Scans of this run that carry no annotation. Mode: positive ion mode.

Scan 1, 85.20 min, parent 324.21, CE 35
(212.13,3)
(268.24,100)
(282.84,2)

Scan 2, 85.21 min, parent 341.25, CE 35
(151.24,2)
(163.19,3)
(241.22,1)
(245.15,1)
(247.25,2)
(268.13,1)
(272.97,2)
(294.04,2)
(297.04,4)
(298.13,1)
(301.24,2)
(307.18,5)
(325.27,100)
(326.54,2)

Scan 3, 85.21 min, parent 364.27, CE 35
(116.95,15)
(128.84,17)
(135.00,17)
(138.94,64)
(167.13,44)
(207.26,32)
(233.18,25)
(235.35,12)
(261.18,16)
(297.19,12)
(315.51,17)
(318.71,10)
(328.95,44)
(346.49,86)
(347.22,100)

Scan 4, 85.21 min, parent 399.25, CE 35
(123.67,8)
(152.92,12)
(186.23,9)
(257.39,10)
(267.97,10)
(269.02,22)
(293.20,5)
(297.07,70)
(305.47,8)
(311.24,100)
(324.25,6)
(363.57,13)
(367.69,7)
(371.20,8)
(381.47,77)

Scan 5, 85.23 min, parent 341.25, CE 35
(109.10,1)
(121.02,2)
(135.13,3)
(142.91,1)
(172.95,1)
(183.17,1)
(187.08,2)
(217.13,1)
(229.10,2)
(231.22,4)
(245.24,3)
(247.30,6)
(259.19,1)
(271.32,1)
(281.20,1)
(295.28,2)
(299.23,2)
(305.29,2)
(313.42,1)
(323.29,100)

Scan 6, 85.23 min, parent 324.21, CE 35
(212.06,4)
(268.13,100)

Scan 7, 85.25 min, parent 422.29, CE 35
(133.98,39)
(149.95,10)
(161.09,15)
(172.93,12)
(175.07,18)
(176.27,23)
(207.27,9)
(225.17,12)
(239.23,9)
(247.16,17)
(249.18,11)
(253.27,25)
(265.13,31)
(269.04,10)
(273.51,10)
(285.25,10)
(295.20,16)
(311.57,27)
(337.18,97)
(355.34,45)
(357.21,16)
(369.55,26)
(372.88,38)
(375.72,9)
(386.86,16)
(387.49,45)
(394.21,12)
(404.47,100)

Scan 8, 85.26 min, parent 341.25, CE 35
(109.11,1)
(121.01,2)
(133.03,1)
(135.00,4)
(147.09,1)
(160.89,1)
(216.95,2)
(231.09,5)
(245.15,2)
(247.26,5)
(259.21,1)
(295.22,1)
(299.18,3)
(305.36,3)
(323.25,100)
(341.29,1)

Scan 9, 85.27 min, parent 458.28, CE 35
(153.24,34)
(187.15,6)
(213.11,6)
(225.30,7)
(253.10,8)
(281.45,31)
(283.89,7)
(323.42,9)
(370.45,6)
(373.06,8)
(380.33,5)
(381.11,31)
(391.13,5)
(395.61,9)
(400.19,7)
(409.09,6)
(412.06,36)
(415.23,10)
(422.21,6)
(423.55,10)
(427.14,14)
(430.60,6)
(434.23,28)
(439.27,74)
(440.27,100)
(441.15,31)
(449.28,7)
(450.54,6)

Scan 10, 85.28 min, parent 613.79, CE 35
(214.16,8)
(221.23,9)
(335.35,29)
(350.24,9)
(398.87,10)
(413.30,23)
(432.62,14)
(440.89,22)
(465.32,28)
(471.19,7)
(481.25,12)
(509.94,9)
(512.56,20)
(513.94,17)
(517.17,15)
(525.35,18)
(545.86,20)
(546.46,22)
(550.83,16)
(552.38,7)
(555.85,27)
(559.13,9)
(562.38,8)
(567.52,33)
(569.52,8)
(578.71,22)
(595.25,59)
(596.43,100)

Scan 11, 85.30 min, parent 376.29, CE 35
(112.92,2)
(153.99,3)
(169.20,6)
(170.97,3)
(177.25,3)
(186.97,3)
(207.25,2)
(234.31,3)
(239.28,3)
(253.19,2)
(261.13,4)
(267.12,2)
(269.31,3)
(291.58,2)
(298.90,2)
(300.83,3)
(305.40,2)
(317.34,2)
(318.24,5)
(323.48,4)
(327.28,6)
(330.51,3)
(331.25,4)
(338.98,4)
(341.25,100)
(345.16,8)
(358.57,29)
(359.22,39)

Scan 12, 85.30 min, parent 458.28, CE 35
(199.11,44)
(237.31,63)
(243.27,16)
(261.50,14)
(262.31,12)
(287.11,19)
(297.21,33)
(314.25,20)
(327.00,11)
(334.29,22)
(346.06,20)
(353.16,34)
(356.55,12)
(357.35,29)
(360.33,28)
(369.22,14)
(388.27,16)
(391.54,19)
(409.16,80)
(412.26,30)
(413.87,23)
(414.85,49)
(423.03,35)
(426.52,15)
(439.33,23)
(440.35,100)
(441.22,30)

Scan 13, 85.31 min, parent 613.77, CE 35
(237.30,15)
(257.74,12)
(279.17,30)
(291.26,15)
(309.04,16)
(334.30,6)
(357.10,58)
(439.05,9)
(466.55,15)
(490.22,64)
(496.81,21)
(498.42,35)
(553.12,25)
(567.31,20)
(567.98,24)
(581.53,74)
(595.48,100)
(596.43,68)
(597.41,44)

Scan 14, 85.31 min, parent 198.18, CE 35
(69.08,23)
(79.00,20)
(80.94,30)
(82.95,60)
(84.91,13)
(85.80,11)
(93.02,15)
(95.22,24)
(97.07,100)
(98.85,31)
(100.09,12)
(106.94,28)
(108.88,22)
(119.00,44)
(121.02,36)
(124.19,26)
(125.13,34)
(134.97,18)
(163.01,17)
(170.35,9)
(180.24,32)
(198.31,30)

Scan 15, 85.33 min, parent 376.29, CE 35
(151.06,6)
(154.99,6)
(183.06,2)
(225.14,4)
(316.12,3)
(327.31,3)
(341.35,100)
(345.33,3)
(355.37,3)
(358.86,20)
(360.28,3)

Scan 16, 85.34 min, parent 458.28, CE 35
(165.04,11)
(187.29,8)
(274.01,36)
(317.24,22)
(338.29,21)
(365.05,22)
(400.35,13)
(412.09,15)
(422.97,28)
(427.22,16)
(440.07,100)
(441.29,35)
(449.89,28)

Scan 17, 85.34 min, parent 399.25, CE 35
(135.81,12)
(213.02,8)
(225.79,4)
(241.06,9)
(249.55,5)
(253.39,4)
(254.15,4)
(255.33,21)
(268.05,7)
(269.49,4)
(271.16,8)
(275.25,4)
(277.19,10)
(283.32,13)
(285.32,6)
(291.48,5)
(293.02,4)
(297.62,4)
(299.21,4)
(311.30,23)
(341.38,11)
(353.09,20)
(357.99,4)
(361.54,8)
(363.19,30)
(371.30,4)
(380.69,18)
(381.39,100)

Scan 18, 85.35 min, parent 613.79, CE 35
(175.13,20)
(259.03,15)
(306.57,10)
(309.14,20)
(323.38,14)
(353.40,24)
(375.63,15)
(409.18,28)
(413.50,12)
(420.51,20)
(434.84,15)
(454.98,54)
(459.32,71)
(462.42,25)
(475.20,10)
(513.52,13)
(567.46,37)
(577.59,63)
(588.83,15)
(595.83,100)
(596.58,98)

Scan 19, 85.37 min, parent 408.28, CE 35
(163.98,8)
(172.88,8)
(183.12,6)
(195.37,10)
(219.43,7)
(222.72,9)
(229.25,9)
(231.37,9)
(267.21,12)
(299.36,5)
(313.26,25)
(323.27,17)
(325.51,11)
(327.43,5)
(332.55,9)
(337.44,6)
(341.39,75)
(342.04,8)
(342.64,7)
(347.07,7)
(355.41,19)
(357.25,8)
(359.10,14)
(362.07,9)
(372.37,22)
(373.17,40)
(390.33,100)
(391.16,21)

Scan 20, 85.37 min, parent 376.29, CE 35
(145.08,3)
(149.29,2)
(160.22,7)
(163.31,10)
(193.13,3)
(195.05,5)
(213.95,6)
(229.26,8)
(247.41,2)
(254.76,6)
(265.04,7)
(286.41,4)
(287.12,5)
(299.24,4)
(323.30,12)
(326.35,5)
(327.11,11)
(341.37,100)
(344.64,7)
(349.31,4)
(356.24,4)
(358.29,24)
(359.27,30)

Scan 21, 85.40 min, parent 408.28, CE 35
(144.91,9)
(177.18,8)
(183.03,10)
(185.16,10)
(205.29,20)
(213.05,15)
(229.28,12)
(241.27,10)
(252.78,9)
(265.40,14)
(269.21,10)
(271.28,16)
(275.03,10)
(301.42,8)
(323.38,30)
(324.32,7)
(332.84,9)
(341.23,95)
(343.20,8)
(355.39,29)
(358.93,21)
(359.66,6)
(365.15,6)
(366.36,16)
(367.49,32)
(372.49,36)
(390.42,100)
(391.38,26)

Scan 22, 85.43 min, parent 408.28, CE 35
(169.16,5)
(172.05,4)
(172.85,8)
(177.16,4)
(187.28,5)
(200.94,8)
(205.06,15)
(209.09,6)
(221.32,7)
(227.00,6)
(229.23,5)
(258.98,4)
(265.36,5)
(281.51,7)
(283.37,7)
(285.16,20)
(299.39,5)
(313.21,6)
(315.33,5)
(323.57,25)
(341.38,35)
(345.27,5)
(350.37,7)
(362.82,4)
(367.40,6)
(373.06,38)
(390.14,33)
(391.14,100)

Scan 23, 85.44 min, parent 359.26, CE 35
(120.91,2)
(133.12,2)
(134.89,2)
(169.00,2)
(172.98,1)
(187.07,2)
(214.86,1)
(220.93,1)
(225.22,2)
(239.71,1)
(247.42,5)
(250.67,3)
(251.39,25)
(253.32,3)
(257.04,2)
(265.28,9)
(269.47,1)
(271.11,2)
(309.15,2)
(313.35,2)
(314.33,2)
(315.32,2)
(317.43,3)
(323.30,4)
(328.06,2)
(341.21,100)
(344.38,2)
(359.61,2)

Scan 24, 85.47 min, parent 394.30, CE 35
(104.15,21)
(169.22,5)
(203.31,6)
(219.34,7)
(231.96,9)
(237.03,6)
(246.86,19)
(250.37,12)
(257.16,3)
(271.02,6)
(309.08,12)
(323.27,71)
(333.94,19)
(341.39,100)
(357.85,11)
(359.14,20)
(366.36,6)
(376.31,99)
(377.55,9)
(384.80,19)

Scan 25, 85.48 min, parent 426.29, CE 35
(163.10,4)
(189.08,9)
(281.10,8)
(297.24,7)
(299.65,6)
(339.31,6)
(353.88,9)
(377.41,7)
(391.07,3)
(408.25,100)
(409.34,35)

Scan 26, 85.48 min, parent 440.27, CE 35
(148.17,10)
(165.26,11)
(176.86,8)
(249.12,13)
(261.07,23)
(277.44,14)
(280.98,8)
(295.28,13)
(318.22,9)
(322.20,10)
(334.99,11)
(340.46,9)
(342.31,8)
(353.40,19)
(357.36,15)
(361.09,8)
(363.61,9)
(365.93,25)
(366.92,12)
(372.11,11)
(386.76,15)
(391.07,22)
(394.08,8)
(395.22,9)
(404.74,30)
(421.46,26)
(422.18,100)
(423.16,29)

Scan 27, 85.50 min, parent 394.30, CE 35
(136.90,3)
(148.99,3)
(151.08,2)
(168.92,4)
(170.98,3)
(179.06,3)
(195.74,4)
(229.08,3)
(230.29,2)
(255.24,4)
(257.24,4)
(271.35,8)
(283.15,5)
(284.98,8)
(286.78,3)
(294.15,5)
(302.67,3)
(320.06,4)
(326.63,3)
(334.19,3)
(336.38,3)
(341.28,100)
(344.58,4)
(358.57,16)
(359.26,15)
(363.06,9)
(376.28,37)
(377.40,10)

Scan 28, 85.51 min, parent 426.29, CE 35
(131.02,4)
(135.03,7)
(222.25,1)
(263.45,2)
(265.30,4)
(281.27,12)
(311.37,3)
(314.15,2)
(326.27,15)
(339.64,5)
(351.32,3)
(354.15,11)
(357.15,8)
(366.08,8)
(381.27,4)
(385.24,4)
(390.25,3)
(391.31,4)
(394.00,2)
(408.18,100)
(409.03,11)
(410.96,5)

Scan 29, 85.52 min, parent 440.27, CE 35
(141.02,14)
(163.32,18)
(188.93,15)
(211.25,10)
(215.04,15)
(232.88,10)
(239.22,10)
(250.12,12)
(277.00,12)
(281.10,8)
(286.12,17)
(339.47,24)
(353.41,30)
(369.31,13)
(381.26,22)
(386.95,8)
(389.13,11)
(391.20,24)
(393.44,8)
(396.28,10)
(399.41,24)
(404.64,59)
(408.41,21)
(409.18,10)
(412.41,19)
(422.05,100)
(423.04,27)
(431.05,19)

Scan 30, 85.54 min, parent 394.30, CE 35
(145.26,6)
(167.16,6)
(186.05,5)
(208.26,7)
(219.06,19)
(229.86,8)
(240.38,5)
(243.19,32)
(247.43,10)
(265.36,16)
(271.56,7)
(273.16,8)
(276.16,22)
(291.10,24)
(315.41,12)
(317.13,11)
(323.19,16)
(334.21,12)
(341.24,100)
(343.57,6)
(345.12,19)
(357.90,5)
(358.51,27)
(363.12,11)
(368.65,5)
(376.11,31)
(377.18,60)
(379.98,13)

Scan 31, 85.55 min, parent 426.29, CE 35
(142.75,4)
(176.99,7)
(183.05,8)
(184.87,6)
(209.41,4)
(223.12,4)
(245.23,4)
(256.12,3)
(265.56,4)
(289.84,4)
(338.27,3)
(350.30,4)
(352.09,4)
(355.73,7)
(357.37,5)
(366.32,12)
(368.47,5)
(377.09,6)
(378.99,4)
(381.32,3)
(383.96,20)
(384.93,4)
(389.53,4)
(390.30,16)
(395.38,3)
(397.75,4)
(408.25,100)
(410.54,7)

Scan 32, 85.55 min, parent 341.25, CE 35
(145.07,1)
(147.28,1)
(149.31,1)
(177.40,2)
(183.01,2)
(191.00,2)
(193.06,1)
(206.83,2)
(247.18,2)
(283.26,2)
(294.11,3)
(296.38,2)
(301.39,5)
(307.36,4)
(323.13,2)
(325.22,100)

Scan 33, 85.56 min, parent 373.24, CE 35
(118.99,5)
(160.88,7)
(173.00,15)
(174.95,2)
(201.28,5)
(203.25,5)
(213.16,4)
(221.33,4)
(239.12,2)
(259.29,4)
(265.21,15)
(269.21,2)
(279.23,51)
(281.34,31)
(283.28,9)
(284.19,2)
(285.26,2)
(317.48,3)
(319.43,4)
(327.05,5)
(329.29,6)
(331.74,5)
(337.11,19)
(341.79,9)
(345.52,3)
(354.72,33)
(355.37,100)
(363.99,5)

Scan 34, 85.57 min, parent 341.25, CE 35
(151.18,1)
(159.13,1)
(247.26,3)
(249.30,1)
(294.08,2)
(299.04,2)
(301.40,2)
(307.09,7)
(311.81,1)
(324.64,9)
(325.27,100)
(325.99,1)

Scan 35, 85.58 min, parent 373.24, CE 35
(135.15,4)
(151.03,6)
(161.01,6)
(187.17,4)
(193.08,6)
(197.21,12)
(211.09,6)
(229.07,7)
(239.25,7)
(245.37,8)
(247.31,4)
(265.29,20)
(271.51,12)
(273.00,5)
(279.20,20)
(281.31,15)
(285.20,10)
(293.56,3)
(309.42,3)
(311.17,16)
(317.36,7)
(327.29,9)
(331.80,3)
(337.11,4)
(338.48,4)
(355.22,100)
(357.33,4)
(363.81,3)

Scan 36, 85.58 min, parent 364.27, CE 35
(117.01,13)
(147.38,24)
(152.93,22)
(159.17,30)
(169.26,9)
(176.67,10)
(181.11,29)
(199.17,15)
(206.30,10)
(211.19,13)
(223.05,13)
(227.27,14)
(256.79,14)
(275.27,14)
(277.03,19)
(293.48,12)
(295.42,9)
(297.47,14)
(301.30,23)
(305.26,19)
(306.19,28)
(315.16,20)
(318.42,11)
(323.33,23)
(335.17,15)
(346.18,98)
(347.11,100)
(355.59,46)

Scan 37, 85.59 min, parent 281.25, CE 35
(95.02,3)
(105.05,4)
(109.20,3)
(121.13,3)
(125.09,4)
(127.05,4)
(135.10,3)
(137.16,5)
(140.84,4)
(149.12,3)
(163.04,4)
(164.96,7)
(168.93,3)
(181.04,3)
(183.09,6)
(185.13,4)
(188.96,5)
(193.25,4)
(199.27,4)
(203.21,4)
(205.01,5)
(211.18,3)
(223.20,5)
(236.95,4)
(239.27,17)
(240.00,4)
(245.16,58)
(263.24,100)

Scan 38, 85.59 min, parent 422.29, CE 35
(137.06,75)
(145.08,51)
(146.84,17)
(159.25,35)
(173.16,25)
(207.19,55)
(225.29,13)
(239.26,41)
(265.40,39)
(268.09,22)
(273.12,40)
(275.30,39)
(311.33,9)
(337.37,35)
(341.67,40)
(355.29,100)
(373.38,23)
(391.25,20)
(404.75,20)

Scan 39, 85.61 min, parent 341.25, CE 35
(121.26,3)
(123.05,1)
(156.05,1)
(174.99,3)
(185.24,2)
(239.41,3)
(247.38,2)
(249.23,1)
(253.32,2)
(307.37,5)
(325.34,100)

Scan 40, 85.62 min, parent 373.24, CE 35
(123.83,4)
(133.98,4)
(139.11,4)
(147.21,6)
(172.95,6)
(195.22,4)
(213.32,5)
(215.16,4)
(229.06,5)
(233.38,5)
(239.29,5)
(241.44,5)
(261.05,4)
(264.94,12)
(273.31,8)
(279.29,19)
(281.15,20)
(327.44,4)
(328.31,4)
(329.06,11)
(337.35,9)
(339.64,10)
(345.76,10)
(353.43,7)
(354.71,23)
(355.35,100)
(356.49,6)
(364.20,11)

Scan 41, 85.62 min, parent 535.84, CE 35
(223.02,23)
(240.26,35)
(250.03,17)
(305.32,17)
(318.27,15)
(436.04,22)
(447.37,27)
(449.49,10)
(471.55,10)
(475.65,46)
(481.79,14)
(498.31,30)
(499.64,100)
(501.56,55)
(517.50,94)
(518.43,21)
(520.09,21)
(534.08,64)

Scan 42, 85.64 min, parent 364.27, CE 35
(110.73,40)
(123.08,48)
(139.06,13)
(147.02,20)
(149.03,18)
(151.30,12)
(155.03,46)
(163.27,12)
(175.24,22)
(189.34,28)
(209.12,13)
(218.21,40)
(220.00,22)
(240.98,9)
(252.21,16)
(277.39,38)
(280.31,13)
(290.26,81)
(294.87,100)
(297.13,28)
(303.79,28)
(304.64,18)
(329.00,19)
(333.05,54)
(338.23,9)
(339.99,27)
(346.00,96)
(347.11,91)

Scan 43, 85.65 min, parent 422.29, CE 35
(169.01,10)
(170.90,7)
(175.05,10)
(179.05,8)
(183.19,10)
(211.12,21)
(229.22,7)
(265.16,59)
(273.57,12)
(277.13,7)
(279.23,15)
(281.14,15)
(285.11,29)
(297.63,13)
(315.48,30)
(323.23,17)
(337.08,33)
(355.43,41)
(364.51,7)
(369.37,17)
(371.54,14)
(373.24,22)
(376.18,15)
(386.61,35)
(391.01,19)
(401.75,11)
(404.32,100)
(405.18,34)

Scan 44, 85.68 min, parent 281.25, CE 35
(80.86,2)
(95.00,4)
(100.96,7)
(109.10,3)
(121.15,4)
(123.11,3)
(135.06,13)
(138.86,3)
(149.06,9)
(150.93,3)
(157.09,4)
(158.99,2)
(162.81,2)
(165.11,12)
(169.24,6)
(176.94,3)
(185.04,3)
(191.22,5)
(209.25,4)
(211.25,4)
(225.21,13)
(236.93,3)
(239.09,7)
(241.16,4)
(247.17,38)
(264.69,6)
(265.34,100)
(267.48,4)

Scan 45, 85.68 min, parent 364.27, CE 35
(111.00,43)
(113.03,46)
(115.11,11)
(121.01,21)
(123.28,12)
(135.12,45)
(154.85,28)
(191.19,13)
(193.31,14)
(233.51,12)
(237.15,66)
(240.59,31)
(295.39,54)
(297.42,16)
(302.22,50)
(308.52,10)
(315.13,23)
(327.61,9)
(328.79,70)
(333.18,56)
(346.10,100)
(346.97,47)
(355.16,14)
(364.29,13)

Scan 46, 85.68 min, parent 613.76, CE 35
(270.53,32)
(301.14,13)
(323.53,32)
(335.50,26)
(338.18,16)
(349.35,51)
(354.46,17)
(367.18,24)
(379.53,17)
(382.26,33)
(419.59,59)
(427.37,18)
(437.51,51)
(446.12,28)
(483.52,23)
(508.10,37)
(534.99,13)
(546.67,28)
(549.12,12)
(561.63,10)
(567.47,100)
(570.48,22)
(581.89,10)
(595.10,51)
(596.22,99)

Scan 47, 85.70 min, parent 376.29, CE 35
(156.47,11)
(160.88,22)
(191.15,5)
(197.15,20)
(204.18,6)
(206.35,13)
(225.94,5)
(228.72,8)
(237.27,9)
(274.91,11)
(276.41,8)
(284.88,16)
(318.49,9)
(322.89,18)
(328.37,12)
(330.99,5)
(333.62,19)
(334.87,23)
(341.40,100)
(358.23,48)
(359.14,52)
(360.99,14)
(366.65,10)

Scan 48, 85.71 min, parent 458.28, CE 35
(144.96,6)
(159.30,5)
(204.74,10)
(209.00,8)
(231.16,7)
(243.10,31)
(250.81,6)
(286.67,21)
(295.22,12)
(306.37,5)
(321.18,10)
(327.29,16)
(339.27,8)
(342.29,10)
(364.25,5)
(371.41,5)
(381.31,27)
(405.24,8)
(408.37,7)
(409.28,15)
(411.40,9)
(412.39,9)
(421.86,15)
(423.14,7)
(427.18,8)
(437.41,16)
(439.97,100)
(441.03,38)

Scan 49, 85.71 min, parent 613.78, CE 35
(229.00,9)
(248.91,35)
(285.14,10)
(291.19,16)
(308.23,25)
(314.12,15)
(330.46,51)
(338.39,20)
(442.23,16)
(453.19,20)
(474.36,21)
(475.17,20)
(477.48,39)
(484.06,9)
(502.18,19)
(508.23,37)
(542.06,18)
(554.04,30)
(555.35,29)
(557.91,19)
(565.23,17)
(567.64,18)
(584.28,51)
(590.64,15)
(595.32,100)
(596.35,99)
(597.26,12)
(605.65,33)

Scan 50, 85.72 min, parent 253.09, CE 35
(94.99,64)
(133.08,23)
(189.21,17)
(191.20,23)
(192.97,73)
(194.11,40)
(195.95,18)
(211.18,39)
(221.00,10)
(225.17,51)
(232.06,17)
(235.08,100)
(235.71,20)
(238.03,60)
(253.40,29)

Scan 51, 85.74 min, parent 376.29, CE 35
(149.12,2)
(151.14,4)
(164.98,9)
(169.09,5)
(177.19,3)
(182.56,5)
(225.22,5)
(241.13,2)
(242.96,3)
(246.46,3)
(267.19,5)
(268.14,2)
(272.06,3)
(274.30,6)
(302.19,5)
(305.39,5)
(306.10,10)
(316.08,14)
(327.20,11)
(334.24,10)
(341.22,100)
(345.20,13)
(346.49,4)
(348.03,3)
(358.05,18)
(359.05,51)
(359.70,2)
(367.30,14)

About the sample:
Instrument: LTQ-FT (Thermo Fisher Scientific)
Sample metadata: a blank or control run
Title: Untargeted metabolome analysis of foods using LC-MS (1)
